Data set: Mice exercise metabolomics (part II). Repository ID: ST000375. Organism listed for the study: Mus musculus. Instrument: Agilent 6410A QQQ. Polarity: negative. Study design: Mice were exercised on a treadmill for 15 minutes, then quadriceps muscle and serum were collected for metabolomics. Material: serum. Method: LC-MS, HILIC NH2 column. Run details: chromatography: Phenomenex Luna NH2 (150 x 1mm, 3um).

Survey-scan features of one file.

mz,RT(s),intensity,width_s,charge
301.219,267,2.5e3,15,1
299.203,275,1.1e4,16,1
193.055,276,2.6e3,164,-
176.046,282,2.4e3,177,-
199.171,283,5.3e3,16,1
258.922,292,3.1e3,25,-
195.812,293,2.3e3,194,-
175.044,295,1.6e4,187,-
232.926,298,5.2e3,189,-
181.017,303,3.0e3,16,-
258.924,305,2.9e3,7,-
285.101,315,3.3e3,40,-
258.922,317,3.4e3,40,-
210.933,320,4.0e3,194,-
171.140,323,2.7e3,198,-
966.999,331,3.8e3,193,-
197.809,332,2.7e3,194,-
208.072,335,2.2e3,72,-
193.054,336,2.4e3,21,-
208.936,342,8.7e3,193,-
157.124,342,5.6e3,50,-
154.948,344,2.5e3,44,-
286.913,345,3.4e3,108,-
980.017,346,6.3e4,194,1
955.972,346,3.2e4,194,1
966.001,346,6.4e3,194,-
996.011,346,5.9e3,194,-
978.978,346,5.8e3,194,-
805.986,346,4.2e3,194,1
119.035,347,3.9e3,194,-
175.052,351,1.5e4,4,-
285.110,351,3.3e3,4,-
258.931,352,3.3e3,4,-
978.978,355,6.7e3,169,-
805.986,355,4.9e3,338,-
119.035,355,4.0e3,191,-
955.972,356,2.9e4,296,-
996.011,356,5.3e3,338,-
283.265,356,3.7e3,338,-
134.895,356,2.4e3,20,-
157.125,357,5.4e3,32,1
258.924,362,2.8e3,10,-
258.922,368,3.0e3,62,-
286.913,386,3.5e3,42,-
143.109,388,7.7e3,14,-
285.102,390,3.7e3,246,-
966.999,393,3.4e3,295,-
248.974,400,7.6e3,338,-
129.094,415,3.2e3,10,-
258.925,416,2.7e3,14,-
171.142,420,2.2e3,14,-
176.047,425,2.3e3,177,-
258.922,429,2.7e3,31,-
193.055,435,2.3e3,229,-
207.071,437,1.2e4,265,-
115.078,440,5.5e3,10,-
154.948,442,2.3e3,120,-
171.140,443,2.3e3,203,-
175.045,444,1.7e4,283,-
278.154,449,2.7e3,10,-
242.178,450,1.5e4,9,1
172.959,451,4.4e3,124,-
957.970,452,8.9e3,295,-
956.975,457,5.7e3,276,-
391.287,457,2.6e3,9,-
121.031,487,5.0e3,13,1
195.812,495,2.2e3,150,-
210.933,496,4.1e3,43,-
255.234,513,7.3e3,338,-
249.038,519,6.6e3,177,-
286.912,538,3.8e3,12,-
249.038,561,7.4e3,146,1
261.058,561,4.8e3,285,1
330.921,562,2.4e3,32,-
247.042,563,1.7e4,338,-
134.896,563,3.0e3,247,-
312.909,563,2.9e3,50,1
258.922,564,4.1e3,79,-
248.044,566,2.6e3,78,-
232.926,608,6.6e3,273,-
274.053,627,2.6e3,166,-
134.898,642,2.5e3,9,-
172.958,645,5.0e3,18,-
157.124,650,2.4e3,58,-
261.059,663,2.6e3,6,-
141.018,664,8.1e3,61,-
154.948,668,2.6e3,216,-
59.015,674,3.0e3,66,-
232.925,685,8.3e3,64,-
208.936,688,1.2e4,338,-
210.933,688,5.4e3,187,-
172.959,688,5.2e3,230,-
197.809,688,4.2e3,119,-
195.812,689,3.4e3,158,-
980.016,690,6.2e4,339,1
966.001,690,9.3e3,104,-
288.910,690,3.0e3,150,1
286.913,691,5.6e3,220,-
207.071,698,5.1e3,118,-
59.015,698,2.6e3,29,-
980.016,701,4.7e4,232,-
141.018,701,6.6e3,53,1
805.986,701,4.6e3,232,1
996.011,701,4.5e3,146,-
255.235,709,4.9e3,137,-
967.001,711,2.5e3,230,-
261.058,719,2.8e3,99,-
154.948,724,2.6e3,51,-
283.266,725,2.6e3,137,-
197.809,729,5.1e3,51,-
247.042,733,1.5e4,99,-
249.039,737,5.8e3,113,1
248.973,737,5.0e3,77,-
966.001,748,7.9e3,230,-
162.841,755,2.7e3,201,-
199.807,755,2.5e3,117,-
157.124,755,2.4e3,106,-
134.896,762,3.3e3,103,-
160.842,764,2.5e3,12,-
325.020,765,2.6e3,87,-
248.974,780,4.8e3,32,-
325.021,781,2.7e3,102,-
197.810,792,5.4e3,146,-
195.812,795,4.0e3,114,-
134.895,797,3.3e3,10,-
248.974,804,4.5e3,62,-
194.907,804,2.2e3,18,-
208.936,806,1.6e4,117,-
234.924,822,4.6e3,80,1
134.896,827,3.3e3,51,-
210.934,829,8.3e3,206,1
209.936,830,2.3e3,19,-
154.951,836,3.1e3,10,-
288.911,840,6.6e3,112,-
233.929,840,3.0e3,10,-
157.126,840,2.4e3,70,-
208.936,848,1.7e4,47,-
233.925,858,3.2e3,23,-
175.047,860,7.0e3,19,-
207.072,863,4.2e3,111,-
233.929,863,3.4e3,16,-
194.908,866,3.3e3,90,-
232.929,868,2.0e4,19,-
199.809,868,2.3e3,15,-
248.974,871,4.3e3,31,-
199.806,877,2.6e3,54,-
255.235,881,4.6e3,57,-
292.894,881,2.3e3,52,-
364.891,884,2.6e3,94,-
134.897,885,3.4e3,28,-
249.038,886,2.7e3,60,-
208.937,888,1.7e4,39,-
195.813,888,4.2e3,63,-
134.894,888,3.1e3,10,-
312.910,889,2.3e3,43,-
955.972,892,1.8e4,230,-
981.019,892,1.1e4,230,1
957.970,892,6.6e3,230,-
283.266,892,2.3e3,82,-
287.914,897,2.4e3,105,-
210.936,898,7.0e3,12,-
234.927,898,3.4e3,34,-
172.960,900,7.6e3,211,-
194.911,900,3.4e3,12,-
162.843,900,2.7e3,12,-
134.897,901,3.0e3,34,1
255.236,902,4.1e3,12,-
286.914,905,1.4e4,151,-
248.975,909,4.8e3,34,-
258.923,909,3.0e3,119,-
210.934,911,7.5e3,6,-
956.975,911,4.3e3,230,-
255.235,911,4.0e3,7,-
154.950,913,3.9e3,124,-
286.915,915,1.4e4,21,-
194.909,915,3.2e3,21,-
258.924,915,3.2e3,17,-
283.268,915,2.3e3,17,-
288.912,916,7.1e3,70,-
197.811,918,4.8e3,34,-
199.808,918,2.6e3,21,-
208.938,919,1.7e4,34,-
232.927,922,2.2e4,21,-
195.814,922,4.0e3,34,-
312.909,922,2.6e3,21,-
210.936,923,8.1e3,17,-
175.046,924,6.8e3,21,-
336.901,927,3.0e3,21,-
162.844,935,2.4e3,17,-
233.929,936,3.2e3,14,-
283.266,936,2.5e3,27,-
336.901,939,2.7e3,29,-
287.915,939,2.3e3,20,-
208.938,941,1.7e4,14,-
255.237,941,4.1e3,14,1
312.912,941,2.6e3,8,-
172.963,942,9.2e3,17,-
210.936,942,7.2e3,14,-
247.045,942,4.2e3,27,-
292.893,942,2.3e3,16,-
